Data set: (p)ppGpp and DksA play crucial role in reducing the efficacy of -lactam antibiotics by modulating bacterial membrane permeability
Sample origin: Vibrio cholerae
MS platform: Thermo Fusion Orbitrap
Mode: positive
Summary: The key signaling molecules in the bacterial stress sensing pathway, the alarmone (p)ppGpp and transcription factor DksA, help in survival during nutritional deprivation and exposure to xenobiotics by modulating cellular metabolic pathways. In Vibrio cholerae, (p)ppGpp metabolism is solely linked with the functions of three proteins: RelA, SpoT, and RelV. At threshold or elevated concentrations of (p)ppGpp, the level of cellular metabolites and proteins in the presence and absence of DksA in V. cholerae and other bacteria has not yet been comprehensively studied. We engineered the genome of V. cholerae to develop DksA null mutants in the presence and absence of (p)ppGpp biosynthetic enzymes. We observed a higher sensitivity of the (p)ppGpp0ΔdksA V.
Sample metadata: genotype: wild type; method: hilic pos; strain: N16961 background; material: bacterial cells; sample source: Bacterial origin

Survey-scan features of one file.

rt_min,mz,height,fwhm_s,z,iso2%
2.58,91.0545,1.9e4,7,-,-
2.58,502.9730,1.4e4,23,-,-
2.58,110.0350,1.3e4,14,-,-
2.58,322.8670,9.1e3,10,-,-
2.58,427.3784,6.5e3,16,-,-
2.58,200.0230,6.5e3,21,-,-
2.58,205.0859,6.2e3,16,-,-
2.61,123.0554,9.6e4,168,-,-
2.61,195.0989,8.4e4,17,-,-
2.61,140.0020,5.9e4,53,-,-
2.61,114.0663,3.1e4,19,-,-
2.61,332.2180,2.1e4,26,-,-
2.61,261.0372,1.7e4,16,-,-
2.61,356.9653,1.6e4,16,-,-
2.61,119.0353,1.3e4,17,-,-
2.61,505.1835,1.2e4,40,-,-
2.61,358.9628,1.0e4,16,-,-
2.61,532.6852,1.0e4,7,-,-
2.61,199.1077,9.2e3,17,-,-
2.61,651.2121,9.0e3,14,-,-
2.61,137.1397,9.0e3,12,-,-
2.61,342.2640,9.0e3,44,-,-
2.61,436.2543,8.8e3,163,-,-
2.61,342.3732,8.2e3,10,-,-
2.61,314.2174,7.5e3,35,-,-
2.61,189.0523,7.5e3,18,-,-
2.61,617.1957,7.2e3,9,-,-
2.64,437.9981,8.5e4,19,1,44
2.64,272.1858,5.4e4,7,-,-
2.64,295.0662,3.6e4,12,-,-
2.64,422.0242,2.4e4,21,-,-
2.64,137.0663,2.1e4,10,-,-
2.64,398.7969,1.7e4,14,-,-
2.64,663.4537,1.7e4,161,-,-
2.64,222.0197,1.6e4,16,-,-
2.64,325.1018,1.5e4,21,-,-
2.64,396.7997,1.1e4,12,-,-
2.64,342.1046,1.1e4,25,-,-
2.64,497.5983,9.6e3,14,-,-
2.64,137.0306,9.4e3,14,-,-
2.64,480.2805,9.3e3,129,-,-
2.64,530.6884,9.0e3,7,-,-
2.64,256.2636,8.9e3,14,-,-
2.64,408.9026,8.8e3,24,-,-
2.64,432.8953,7.8e3,12,-,-
2.64,130.0863,7.7e3,46,-,-
2.64,571.5307,6.2e3,11,-,-
2.64,310.2227,5.9e3,9,-,-
2.67,244.2636,4.9e4,9,-,-
2.67,412.3212,4.9e4,9,1,-
2.67,312.3261,4.2e4,9,-,-
2.67,290.2843,3.2e4,9,-,-
2.67,184.0638,3.0e4,17,-,-
2.67,402.0214,2.3e4,21,-,-
2.67,500.1041,2.2e4,14,-,-
2.67,109.0761,1.9e4,285,-,-
2.67,137.0259,1.9e4,14,-,-
2.67,472.5765,1.8e4,30,-,-
2.67,477.9514,1.8e4,23,-,-
2.67,488.5506,1.7e4,30,-,-
2.67,585.8632,1.5e4,17,-,-
2.67,542.5145,1.3e4,25,-,-
2.67,380.8256,1.3e4,14,-,-
2.67,424.0215,1.1e4,19,-,-
2.67,365.0626,1.1e4,17,-,-
2.67,528.5381,9.5e3,28,-,-
2.67,174.9731,9.2e3,10,-,-
2.67,497.9542,8.4e3,14,-,-
2.67,141.1638,8.3e3,32,-,-
2.67,537.1658,7.7e3,19,-,-
2.67,217.1071,7.4e3,28,-,-
2.67,474.5741,6.4e3,28,-,-
2.67,133.0860,6.3e3,35,-,-
2.67,113.0598,5.9e3,30,-,-
2.70,475.9540,3.4e4,21,-,-
2.70,327.1068,3.0e4,25,-,-
2.70,346.3106,2.6e4,14,-,-
2.70,587.8605,1.8e4,17,-,-
2.70,511.9308,1.8e4,17,-,-
2.70,571.8865,1.4e4,12,-,-
2.70,513.9279,1.3e4,25,-,-
2.70,546.5091,1.2e4,30,-,-
2.70,199.0012,1.0e4,51,-,-
2.70,589.8579,1.0e4,14,-,-
2.70,184.1445,9.9e3,69,-,-
2.70,306.2428,9.7e3,133,-,-
2.70,569.8895,9.6e3,14,-,-
2.70,137.0612,9.2e3,14,-,-
2.70,187.1078,8.7e3,16,-,-
2.70,291.7746,8.0e3,14,-,-
2.70,490.5482,8.0e3,26,-,-
2.70,689.4948,7.4e3,19,-,-
2.70,153.1274,7.1e3,51,-,-
2.73,348.0915,5.1e4,26,1,-
2.73,217.1547,3.0e4,11,-,-
2.73,384.1628,1.6e4,21,-,-
2.73,661.7933,1.4e4,12,-,-
2.73,465.0170,1.2e4,19,-,-
2.73,459.9800,1.1e4,16,-,-
2.73,495.9569,9.4e3,12,-,-
2.73,268.1594,8.0e3,11,-,-
2.73,311.1463,7.7e3,9,-,-
2.73,663.7907,7.3e3,12,-,-
2.73,104.9924,7.1e3,23,-,-
2.73,645.8193,6.1e3,12,-,-
2.76,276.2685,1.8e4,11,-,-
2.76,164.0567,1.7e4,16,-,-
2.76,268.0506,7.1e3,9,-,-
2.76,146.0812,6.9e3,12,-,-
2.76,634.4182,6.3e3,21,-,-
2.76,265.1044,6.3e3,14,-,-
2.76,269.2743,6.3e3,12,-,-
2.79,269.1015,7.6e4,18,1,-
2.79,266.0885,3.6e4,18,-,-
2.79,288.1919,3.6e4,11,-,-
2.79,394.6493,3.4e4,30,-,-
2.79,434.3968,1.5e4,7,-,-
2.79,284.0990,1.4e4,16,-,-
2.79,593.2067,1.0e4,12,-,-
2.79,882.4995,8.2e3,25,-,-
2.79,306.2640,6.0e3,12,-,-
2.81,246.2064,8.1e4,12,1,-
2.81,316.3092,4.3e4,11,2,-
2.81,244.7870,4.2e4,30,-,-
2.81,189.0734,2.2e4,16,-,-
2.81,205.0473,2.2e4,16,-,-
2.81,302.2842,2.0e4,11,-,-
2.81,558.4884,1.3e4,23,-,-
2.81,166.0724,1.1e4,14,-,-
2.81,125.0710,8.4e3,39,-,-
2.81,349.7333,7.4e3,16,-,-
2.81,268.8314,7.2e3,18,-,-
2.84,543.2048,3.4e4,7,-,-
2.84,137.1074,2.9e4,11,-,-
2.84,141.1135,6.8e3,9,-,-
2.84,283.2246,6.0e3,30,-,-
2.87,336.0456,9.0e4,9,1,-
2.87,138.0550,9.0e4,9,-,-
2.87,291.0491,6.6e4,19,1,8
2.87,409.9783,5.3e4,9,-,-
2.87,551.2084,4.6e4,7,-,-
2.87,499.8847,4.3e4,11,-,-
2.87,501.8821,4.1e4,9,-,-
2.87,483.9108,3.1e4,9,-,-
2.87,575.8145,2.6e4,9,-,-
2.87,559.8408,2.6e4,9,-,-
2.87,485.9081,2.4e4,7,-,-
2.87,320.1455,2.2e4,7,-,-
2.87,144.0656,2.1e4,11,-,-
2.87,411.9757,1.9e4,7,-,-
2.87,557.8432,1.9e4,7,-,-
2.87,649.7472,1.8e4,7,-,-
2.87,503.8796,1.6e4,7,-,-
2.87,707.7059,1.3e4,7,-,-
2.87,709.7027,1.1e4,7,-,-
2.87,631.7762,1.1e4,7,-,-
2.90,320.2948,4.3e4,11,1,-
2.90,270.3156,2.4e4,11,-,-
2.90,168.0656,2.3e4,9,-,-
2.90,452.9712,1.9e4,9,-,-
2.90,573.8174,1.8e4,7,-,-
2.90,577.8118,1.6e4,7,-,-
2.90,633.7730,1.4e4,7,-,-
2.90,158.0125,1.3e4,53,-,-
2.90,647.7497,1.2e4,7,-,-
2.90,526.9039,1.2e4,7,-,-
2.90,284.8054,7.3e3,9,-,-
2.90,75.0554,6.9e3,19,-,-
2.90,73.0762,6.4e3,19,-,-
2.90,320.2878,6.2e3,23,-,-
2.93,162.0584,2.7e4,9,-,-
2.93,385.3427,2.0e4,11,-,-
2.93,318.1911,1.8e4,23,-,-
2.93,272.1858,1.4e4,9,-,-
2.93,618.4444,9.4e3,25,-,-
2.93,562.4830,9.2e3,26,-,-
2.93,435.6451,7.7e3,23,-,-
2.93,125.1074,7.5e3,67,-,-
2.93,616.4473,7.2e3,11,-,-
2.93,136.0757,7.0e3,42,-,-
2.93,416.6155,6.2e3,14,-,-
2.96,367.3109,7.9e4,9,1,-
2.96,338.6880,5.2e4,32,-,-
2.96,410.6234,4.1e4,28,-,-
2.96,412.6206,3.3e4,30,-,-
2.96,181.0608,3.0e4,7,-,-
2.96,328.2231,2.9e4,16,-,-
2.96,226.0822,2.9e4,7,-,-
2.96,396.6466,2.9e4,30,-,-
2.96,306.2559,2.4e4,9,-,-
2.96,397.1845,2.2e4,9,-,-
2.96,318.2791,1.8e4,12,-,-
2.96,544.5118,1.8e4,25,-,-
2.96,817.7136,1.7e4,12,-,-
2.96,437.6423,1.6e4,26,-,-
2.96,560.4858,1.4e4,26,-,-
2.96,421.6683,1.3e4,30,-,-
2.96,439.6397,1.2e4,18,-,-
2.96,836.6463,1.1e4,25,-,-
2.96,413.3375,1.1e4,14,-,-
2.96,815.7169,1.1e4,30,-,-
2.96,482.5586,1.1e4,28,-,-
2.96,861.5698,1.1e4,21,-,-
2.96,324.7115,1.1e4,28,-,-
2.96,495.6009,1.0e4,26,-,-
2.96,824.6665,9.7e3,25,-,-
2.96,845.5956,9.7e3,23,-,-
2.96,798.7819,9.7e3,28,-,-
2.96,864.5281,9.4e3,21,-,-
2.96,380.6725,9.4e3,25,-,-
2.96,126.0663,8.9e3,25,-,-
2.96,423.6659,8.9e3,25,-,-
2.96,511.5751,8.6e3,26,-,-
2.96,794.7877,8.4e3,25,-,-
2.96,419.6711,8.4e3,19,-,-
2.96,880.5021,8.4e3,25,-,-
2.96,513.5724,8.0e3,25,-,-
2.96,571.5308,7.5e3,9,-,-
2.96,777.8522,7.3e3,7,-,-
2.96,775.8552,7.3e3,26,-,-
2.96,800.7789,7.3e3,14,-,-
2.96,906.3872,6.2e3,16,-,-
2.96,122.0965,5.9e3,7,-,-
2.99,155.0540,3.8e4,9,-,-
2.99,348.3263,2.3e4,9,-,-
2.99,318.2025,1.9e4,23,-,-
2.99,392.2180,1.8e4,9,-,-
2.99,443.2865,1.4e4,7,-,-
2.99,859.5723,1.4e4,21,-,-
2.99,273.8031,1.2e4,18,-,-
2.99,215.8446,1.2e4,69,-,-
2.99,866.5252,1.1e4,25,-,-
2.99,801.7398,1.1e4,14,-,-
2.99,822.6692,1.1e4,23,-,-
2.99,843.5982,9.8e3,28,-,-
2.99,842.6378,9.6e3,26,-,-
2.99,857.5740,9.1e3,23,-,-
2.99,862.5308,9.0e3,25,-,-
2.99,863.5668,8.6e3,18,-,-
2.99,821.7080,8.3e3,26,-,-
2.99,901.4313,7.9e3,18,-,-
2.99,124.9227,7.2e3,23,-,-
2.99,226.1590,6.4e3,11,-,-
3.02,357.3264,3.1e4,11,-,-
3.02,389.2395,1.3e4,7,-,-
3.05,231.1704,8.5e4,7,-,-
3.05,304.1867,3.8e4,7,-,-
3.05,202.1074,2.0e4,9,-,-
3.05,490.2865,1.3e4,7,-,-
3.05,444.2818,1.0e4,9,-,-
3.05,158.0812,7.4e3,7,-,-
3.08,171.0279,8.2e4,18,-,-
3.08,150.1125,7.2e4,7,-,-
3.08,345.2135,4.8e4,9,-,-
3.08,127.0728,4.6e4,16,-,-
3.08,274.1761,2.5e4,9,-,-
3.08,415.1016,2.1e4,23,-,-
3.08,364.0987,1.9e4,7,-,-
3.08,89.0598,7.8e3,19,-,-
3.08,127.0503,7.5e3,12,-,-
3.08,404.8295,7.2e3,9,-,-
3.11,242.2842,8.9e4,11,1,-
3.11,121.0397,6.9e4,5,-,-
3.11,297.9048,6.8e4,5,-,-
3.11,203.1391,6.2e4,7,-,-
3.11,254.9668,5.8e4,11,-,-
3.11,228.2686,5.2e4,9,-,-
3.11,290.1711,4.5e4,7,-,-
3.11,460.2767,4.2e4,7,-,-
3.11,260.1606,3.8e4,5,-,-
3.11,274.2741,2.3e4,9,-,-
3.11,330.2024,1.7e4,7,-,-
3.11,172.0969,1.5e4,7,-,-
3.11,97.0398,1.3e4,16,-,-
3.11,292.2200,1.1e4,206,-,-
3.11,387.3219,9.7e3,14,-,-
3.11,413.2171,9.2e3,172,-,-
3.11,721.5066,9.0e3,28,-,-
3.11,203.2230,8.8e3,58,-,-
3.11,151.0035,6.6e3,9,-,-
3.14,377.1456,9.5e4,23,1,-
3.14,276.1554,8.6e4,7,-,-
3.14,229.1547,8.1e4,9,-,-
3.14,244.2635,6.7e4,7,-,-
3.14,291.2279,6.4e4,7,-,-
3.14,231.1339,6.0e4,7,-,-
3.14,300.1919,5.0e4,9,-,-
3.14,320.2948,4.7e4,7,-,-
3.14,246.1449,4.7e4,7,-,-
3.14,269.0898,3.5e4,7,-,-
3.14,170.1037,3.5e4,16,-,-
3.14,102.1279,3.4e4,187,-,-
3.14,314.2074,3.1e4,7,-,-
3.14,314.1113,2.6e4,7,-,-
3.14,446.2386,1.8e4,189,-,-
3.14,238.9929,1.6e4,14,-,-
3.14,346.2225,1.5e4,14,-,-
3.14,430.2436,1.3e4,119,-,-
3.14,309.2273,1.1e4,188,-,-
3.14,95.0605,1.0e4,34,-,-
3.14,330.8968,9.8e3,12,-,-
3.14,556.2754,8.9e3,88,-,-
3.14,207.1591,8.3e3,191,-,-
3.14,247.2268,7.6e3,49,-,-
3.17,484.2542,6.0e4,173,1,-
3.17,224.0909,5.6e4,14,-,-
3.17,113.0477,5.6e4,16,-,-
3.17,261.0498,3.2e4,11,-,-
3.17,95.0241,3.2e4,23,-,-
3.17,328.8995,2.2e4,12,-,-
3.17,133.0721,1.5e4,16,-,-
3.17,260.1856,1.5e4,23,-,-
3.17,171.9884,1.3e4,14,-,-
3.17,284.2948,1.1e4,35,-,-
3.17,448.2542,9.8e3,173,-,-
3.17,368.2415,8.2e3,154,-,-
3.17,355.9184,7.7e3,7,-,-
3.17,664.4576,7.4e3,21,-,-
3.17,522.5974,7.4e3,21,-,-
3.17,240.8662,7.2e3,12,-,-
3.17,409.2716,6.9e3,18,-,-
3.17,685.2038,6.0e3,18,-,-
3.20,285.0830,8.9e4,7,-,-
3.20,323.0389,6.2e4,7,-,-
3.20,153.0407,5.0e4,7,-,-
3.20,680.4802,2.9e4,189,-,-
3.20,360.9947,2.9e4,7,-,-
3.20,187.9623,2.8e4,16,-,-
3.20,361.1394,2.4e4,7,-,-
3.20,228.2322,2.0e4,140,-,-
3.20,245.0757,1.6e4,7,-,-
3.20,256.2635,1.3e4,11,-,-
3.20,337.3143,8.6e3,48,-,-
3.20,777.8523,8.3e3,16,-,-
3.20,293.2435,8.1e3,9,-,-
3.23,134.0326,8.7e4,18,-,-
3.23,192.1747,4.4e4,5,-,-
3.23,339.1412,1.6e4,11,-,-
3.23,477.3092,1.5e4,7,-,-
3.23,259.1037,1.5e4,16,-,-
3.23,255.2431,1.3e4,34,-,-
3.23,112.0653,1.3e4,9,-,-
3.23,273.8031,1.2e4,16,-,-
3.23,798.7815,1.1e4,16,-,-
3.23,291.7748,1.0e4,30,-,-
3.23,372.2494,1.0e4,9,-,-
3.23,775.8554,1.0e4,16,-,-
3.23,845.5960,8.9e3,12,-,-
3.23,493.6037,7.8e3,9,-,-
3.23,104.9924,7.7e3,99,-,-
3.23,262.1802,7.3e3,9,-,-
3.26,439.6396,1.2e4,14,-,-
3.26,497.5982,1.2e4,28,-,-
3.26,864.5280,1.0e4,9,-,-
3.26,141.9129,9.9e3,44,-,-
3.26,799.7425,8.4e3,11,-,-
3.26,922.3605,8.3e3,11,-,-
3.26,452.3219,7.6e3,30,-,-
3.26,197.8732,7.3e3,12,-,-
3.26,863.5674,7.0e3,16,-,-
3.26,884.4964,6.9e3,12,-,-
3.29,815.7167,1.2e4,12,-,-
3.29,882.4993,1.1e4,19,-,-
3.29,528.5377,1.1e4,11,-,-
3.29,423.6657,1.1e4,9,-,-
3.29,513.5720,1.0e4,16,-,-
3.29,820.6718,1.0e4,11,-,-
3.29,562.4830,9.5e3,7,-,-
3.29,843.5987,9.3e3,16,-,-
3.29,901.4317,9.2e3,9,-,-
3.29,866.5251,9.2e3,12,-,-
3.29,857.5759,8.9e3,16,-,-
3.29,842.6372,8.7e3,16,-,-
3.29,618.4445,8.3e3,11,-,-
3.29,571.5310,7.9e3,12,-,-
3.29,887.4545,7.7e3,9,-,-
3.29,889.4519,6.5e3,7,-,-
3.29,803.7369,6.1e3,9,-,-
3.32,74.0602,4.9e4,12,-,-
3.32,859.5722,1.5e4,16,-,-
3.32,542.5145,1.4e4,19,-,-
3.32,861.5700,1.3e4,19,-,-
3.32,560.4856,1.2e4,12,-,-
3.32,304.7427,1.1e4,18,-,-
3.32,880.5014,1.0e4,16,-,-
3.32,822.6692,1.0e4,16,-,-
3.32,526.5404,9.6e3,9,-,-
3.32,885.4576,9.4e3,11,-,-
3.32,801.7399,8.8e3,9,-,-
3.32,841.6013,8.7e3,11,-,-
3.32,569.5335,7.6e3,7,-,-
3.32,376.6780,7.2e3,7,-,-
3.32,280.1626,6.5e3,11,-,-
3.32,302.7456,6.3e3,9,-,-
3.32,826.6634,6.1e3,9,-,-
3.32,924.3584,5.9e3,7,-,-
3.35,380.1313,6.0e4,7,-,-
3.35,220.1179,5.7e4,9,-,-
3.35,242.1387,2.0e4,30,-,-
3.35,369.3476,1.9e4,7,-,-
